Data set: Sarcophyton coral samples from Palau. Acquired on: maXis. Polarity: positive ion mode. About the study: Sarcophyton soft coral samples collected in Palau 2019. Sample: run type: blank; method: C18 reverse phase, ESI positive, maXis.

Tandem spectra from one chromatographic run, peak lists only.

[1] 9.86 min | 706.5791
706.5792 | 1000; 422.3014 | 483; 703.5560 | 214; 642.5803 | 200; 704.5576 | 173; 358.3014 | 141; 321.1567 | 131; 423.3034 | 105; 643.5830 | 92; 613.5625 | 60; 313.2609 | 47; 359.3020 | 41; 614.5709 | 35; 197.0595 | 27

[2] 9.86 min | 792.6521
184.0524 | 1000; 792.6520 | 337; 128.1179 | 79; 790.6612 | 49; 185.0555 | 46; 789.5906 | 38; 594.5265 | 37; 409.3768 | 33

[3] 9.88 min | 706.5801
706.5781 | 1000; 422.3007 | 479; 703.5446 | 252; 358.3002 | 213; 642.5790 | 173; 704.5549 | 148; 423.3051 | 147; 643.5789 | 117; 613.5637 | 114; 321.1577 | 112; 424.3043 | 43; 313.2602 | 42; 300.1435 | 38; 614.5706 | 31

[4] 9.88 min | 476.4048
476.4036 | 1000; 474.3503 | 48; 473.3473 | 47; 473.3144 | 46; 95.0542 | 36; 221.0969 | 30; 303.1450 | 29; 417.1615 | 29; 417.2119 | 29; 177.0716 | 27; 248.1834 | 27; 307.1393 | 27; 375.1063 | 27; 191.0524 | 25

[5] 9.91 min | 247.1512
124.0586 | 1000; 148.0630 | 226; 165.0926 | 103; 149.0647 | 70; 137.9453 | 54; 125.0627 | 46; 227.2038 | 44; 123.0366 | 42; 169.9405 | 40; 105.0161 | 39

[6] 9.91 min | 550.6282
550.6267 | 1000; 298.3376 | 26; 123.0130 | 20; 163.0513 | 17; 296.3232 | 15; 381.1791 | 15; 237.0925 | 15; 268.2894 | 15; 547.4407 | 14; 377.1865 | 11; 297.3208 | 10; 223.0488 | 10; 547.3243 | 10; 293.1230 | 9

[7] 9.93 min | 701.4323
701.4313 | 1000; 698.4880 | 236; 698.9883 | 177; 321.1573 | 136; 699.4971 | 102; 422.3013 | 41; 322.1590 | 27; 291.1459 | 25; 97.0695 | 25; 409.3754 | 24; 311.2610 | 20; 642.5776 | 20; 358.3045 | 19; 109.0722 | 19

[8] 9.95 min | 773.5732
773.5720 | 1000; 184.0519 | 708; 365.1854 | 446; 771.6179 | 238; 770.6166 | 117; 251.1108 | 101; 366.1872 | 84; 185.0565 | 70; 196.0742 | 58; 147.0907 | 46; 163.9850 | 38; 659.5074 | 38; 758.6459 | 36; 167.0427 | 35

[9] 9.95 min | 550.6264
550.6270 | 1000; 296.3206 | 43; 298.3333 | 25; 123.0136 | 19; 235.1162 | 16; 163.0475 | 15; 547.3212 | 14; 235.0768 | 14; 237.0943 | 14; 548.4361 | 14; 195.0812 | 13; 209.0657 | 13; 297.3166 | 12; 239.0734 | 12

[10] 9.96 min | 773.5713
773.5743 | 1000; 184.0527 | 621; 365.1864 | 415; 771.6274 | 215; 366.1916 | 109; 770.6065 | 79; 251.1091 | 78; 185.0533 | 42; 305.1976 | 40; 731.5007 | 39; 771.5110 | 38; 193.0635 | 31; 279.1056 | 31; 371.2538 | 29

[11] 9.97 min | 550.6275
550.6263 | 1000; 296.3193 | 53; 298.3379 | 40; 179.0849 | 20; 547.4229 | 18; 300.3152 | 14; 547.4682 | 13; 547.3282 | 12; 181.0639 | 12; 237.0920 | 11; 479.2187 | 11; 123.0152 | 10; 153.0279 | 10; 209.0591 | 10

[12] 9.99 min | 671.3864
671.3842 | 1000; 289.1652 | 76; 669.5823 | 75; 668.5855 | 66; 261.0972 | 65; 669.4781 | 41; 613.5448 | 38; 669.5385 | 28; 357.2079 | 26; 669.3369 | 21; 181.0652 | 21; 193.0655 | 18; 290.1718 | 17; 614.5529 | 15
